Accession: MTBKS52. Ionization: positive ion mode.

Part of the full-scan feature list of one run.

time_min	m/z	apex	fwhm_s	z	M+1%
15.26	558.489	1.4e1	6	-	-
15.26	600.429	8.0e0	4	-	-
15.27	578.560	3.6e1	10	-	-
15.27	564.549	3.5e1	11	-	-
15.27	638.665	2.3e1	7	-	-
15.27	244.891	2.2e1	5	-	-
15.27	533.481	1.8e1	6	-	-
15.27	619.589	1.2e1	4	-	-
15.28	606.582	3.1e1	6	-	-
15.28	688.667	1.6e1	3	-	-
15.28	678.678	1.4e1	3	-	-
15.28	109.521	9.1e0	6	-	-
15.29	507.269	5.5e1	7	-	-
15.29	541.205	3.4e1	6	-	-
15.29	594.580	2.8e1	4	-	-
15.29	207.018	1.3e1	6	-	-
15.29	728.684	1.0e1	7	-	-
15.30	110.018	3.5e1	34	-	-
15.30	156.994	2.6e1	6	-	-
15.31	618.579	2.8e1	6	-	-
15.31	678.690	2.3e1	4	-	-
15.31	589.227	2.2e1	4	-	-
15.31	523.496	1.9e1	5	-	-
15.31	113.519	1.5e1	6	-	-
15.31	466.436	1.4e1	5	-	-
15.31	639.657	1.1e1	4	-	-
15.31	622.619	4.0e1	23	-	-
15.31	546.493	3.1e1	5	-	-
15.32	165.992	5.1e1	28	-	-
15.32	560.514	3.4e1	8	-	-
15.32	576.537	3.2e1	11	-	-
15.32	619.579	2.1e1	4	-	-
15.32	670.618	1.6e1	5	-	-
15.32	124.971	1.4e1	3	-	-
15.32	504.438	1.2e1	5	-	-
15.33	145.956	5.0e1	12	-	-
15.33	522.492	4.3e1	7	-	-
15.33	510.491	3.7e1	8	-	-
15.33	632.604	3.2e1	5	-	-
15.33	603.549	2.6e1	3	-	-
15.33	565.532	2.6e1	3	-	-
15.33	256.907	1.8e1	3	-	-
15.33	154.970	1.8e1	7	-	-
15.33	424.355	1.4e1	5	-	-
15.33	102.510	1.3e1	6	-	-
15.33	661.638	1.0e1	4	-	-
15.34	564.543	4.3e1	9	-	-
15.34	604.570	4.2e1	4	-	-
15.34	525.522	1.8e1	4	-	-
15.34	754.697	7.1e0	5	-	-
15.35	101.507	3.7e1	10	-	-
15.35	508.483	3.5e1	21	-	-
15.35	520.477	2.8e1	5	-	-
15.35	494.463	2.8e1	6	-	-
15.35	927.219	1.8e1	6	-	-
15.35	518.459	1.7e1	3	-	-
15.35	677.673	1.2e1	6	-	-
15.36	512.518	3.0e1	3	-	-
15.36	587.498	1.4e1	4	-	-
15.36	554.563	4.4e1	7	-	-
15.36	570.583	2.0e1	7	-	-
15.36	617.569	1.7e1	7	-	-
15.36	105.954	1.2e1	4	-	-
15.37	566.561	4.5e1	13	-	-
15.37	562.527	4.3e1	4	-	-
15.37	441.329	2.7e1	3	-	-
15.37	546.501	2.6e1	9	-	-
15.37	535.492	2.5e1	14	-	-
15.37	621.610	2.1e1	5	-	-
15.37	117.959	2.0e1	8	-	-
15.37	663.674	1.2e1	4	-	-
15.37	692.574	8.6e0	5	-	-
15.38	580.569	3.5e1	6	-	-
15.38	650.639	2.9e1	4	-	-
15.38	607.602	2.5e1	6	-	-
15.38	547.501	2.3e1	9	-	-
15.38	591.553	2.3e1	6	-	-
15.38	595.595	2.3e1	6	-	-
15.38	313.900	1.8e1	6	-	-
15.38	137.967	1.6e1	7	-	-
15.38	185.994	1.6e1	6	-	-
15.38	110.967	1.2e1	5	-	-
15.39	602.556	2.7e1	3	-	-
15.39	113.963	2.0e1	10	-	-
15.39	112.083	1.8e1	13	-	-
15.39	484.387	1.0e1	8	-	-
15.40	223.989	4.6e1	23	-	-
15.40	588.537	2.8e1	10	-	-
15.40	579.568	2.7e1	8	-	-
15.40	511.493	1.8e1	8	-	-
15.41	604.579	4.6e1	3	-	-
15.41	662.645	3.2e1	11	-	-
15.41	666.682	2.3e1	6	-	-
15.41	715.178	1.9e1	5	-	-
15.41	156.990	1.8e1	3	-	-
15.41	684.634	1.4e1	4	-	-
15.42	660.631	3.4e1	4	-	-
15.42	614.544	2.5e1	4	-	-
15.42	686.646	2.0e1	6	-	-
15.42	597.608	1.8e1	3	-	-
15.42	611.630	1.5e1	5	-	-
15.42	185.988	1.3e1	7	-	-
15.42	519.475	1.0e1	3	-	-
15.42	536.509	5.0e1	9	-	-
15.42	245.882	3.5e1	7	-	-
15.42	672.638	2.8e1	7	-	-
15.42	654.607	1.9e1	6	-	-
15.42	603.572	1.6e1	6	-	-
15.43	284.911	4.4e1	5	-	-
15.43	548.508	3.8e1	5	-	-
15.43	541.556	1.7e1	7	-	-
15.43	544.483	1.5e1	4	-	-
15.43	751.509	1.2e1	4	-	-
15.43	140.959	1.2e1	7	-	-
15.43	201.976	1.0e1	4	-	-
15.43	740.701	9.1e0	4	-	-
15.44	630.589	2.9e1	5	-	-
15.44	678.659	2.4e1	3	-	-
15.44	482.464	2.0e1	3	-	-
15.44	492.444	1.3e1	5	-	-
15.45	576.537	3.9e1	5	-	-
15.45	558.490	2.6e1	7	-	-
15.46	564.547	4.9e1	5	-	-
15.46	115.966	4.4e1	20	-	-
15.46	284.908	3.9e1	14	-	-
15.46	498.491	3.1e1	3	-	-
15.46	629.583	2.1e1	5	-	-
15.46	651.653	1.9e1	9	-	-
15.46	413.342	1.7e1	3	-	-
15.46	495.465	1.5e1	8	-	-
15.46	137.962	1.1e1	6	-	-
15.46	669.586	1.1e1	4	-	-
15.46	154.967	1.0e1	4	-	-
15.47	142.990	3.9e1	12	-	-
15.47	619.595	2.7e1	10	-	-
15.47	637.633	2.4e1	8	-	-
15.47	136.022	1.4e1	4	-	-
15.47	478.429	1.2e1	8	-	-
15.47	124.967	1.2e1	4	-	-
15.47	646.621	3.7e1	11	-	-
15.47	618.584	3.6e1	9	-	-
15.48	566.561	4.4e1	6	-	-
15.48	496.478	3.3e1	13	-	-
15.48	663.428	1.0e1	6	-	-
15.48	500.495	9.1e0	5	-	-
15.49	540.536	4.1e1	4	-	-
15.49	635.621	2.3e1	7	-	-
15.49	611.612	2.3e1	4	-	-
15.49	581.581	2.3e1	6	-	-
15.49	484.371	1.3e1	4	-	-
15.49	619.435	1.2e1	5	-	-
15.49	215.889	1.1e1	5	-	-
15.50	550.523	5.4e1	4	-	-
15.50	522.497	4.0e1	5	-	-
15.50	649.627	2.3e1	4	-	-
15.50	617.570	2.2e1	6	-	-
15.50	525.513	2.1e1	4	-	-
15.50	689.663	1.6e1	8	-	-
15.50	256.919	1.6e1	3	-	-
15.50	158.960	1.2e1	4	-	-
15.50	124.964	1.2e1	5	-	-
15.51	534.491	3.6e1	12	-	-
15.51	558.508	2.1e1	5	-	-
15.52	536.515	5.3e1	21	-	-
15.52	620.594	4.5e1	9	-	-
15.52	453.783	3.8e1	9	-	-
15.52	520.493	3.5e1	10	-	-
15.52	512.514	3.2e1	8	-	-
15.52	686.656	1.8e1	4	-	-
15.52	587.517	1.7e1	3	-	-
15.52	561.515	1.7e1	5	-	-
15.52	583.604	1.7e1	4	-	-
15.52	102.125	1.4e1	4	-	-
15.53	582.575	3.7e1	5	-	-
15.53	551.518	2.9e1	4	-	-
15.53	609.610	2.8e1	12	-	-
15.53	575.522	2.3e1	5	-	-
15.53	927.240	2.1e1	5	-	-
15.53	443.323	2.1e1	4	-	-
15.53	639.672	1.9e1	5	-	-
15.53	659.616	1.7e1	10	-	-
15.53	670.625	1.4e1	4	-	-
15.53	457.334	1.1e1	8	-	-
15.53	700.538	9.1e0	5	-	-
15.53	578.554	5.3e1	13	-	-
15.53	594.593	5.0e1	10	-	-
15.53	524.513	4.8e1	19	-	-
15.53	567.574	2.9e1	4	-	-
15.53	692.687	2.7e1	4	-	-
15.53	117.958	2.4e1	10	-	-
15.53	523.513	2.1e1	4	-	-
15.53	401.294	1.8e1	5	-	-
15.53	470.458	1.7e1	5	-	-
15.53	715.215	1.6e1	6	-	-
15.53	573.506	1.5e1	3	-	-
15.54	634.610	3.8e1	8	-	-
15.54	101.507	3.5e1	19	-	-
15.54	146.984	2.9e1	5	-	-
15.54	647.619	2.4e1	3	-	-
15.54	113.965	1.3e1	3	-	-
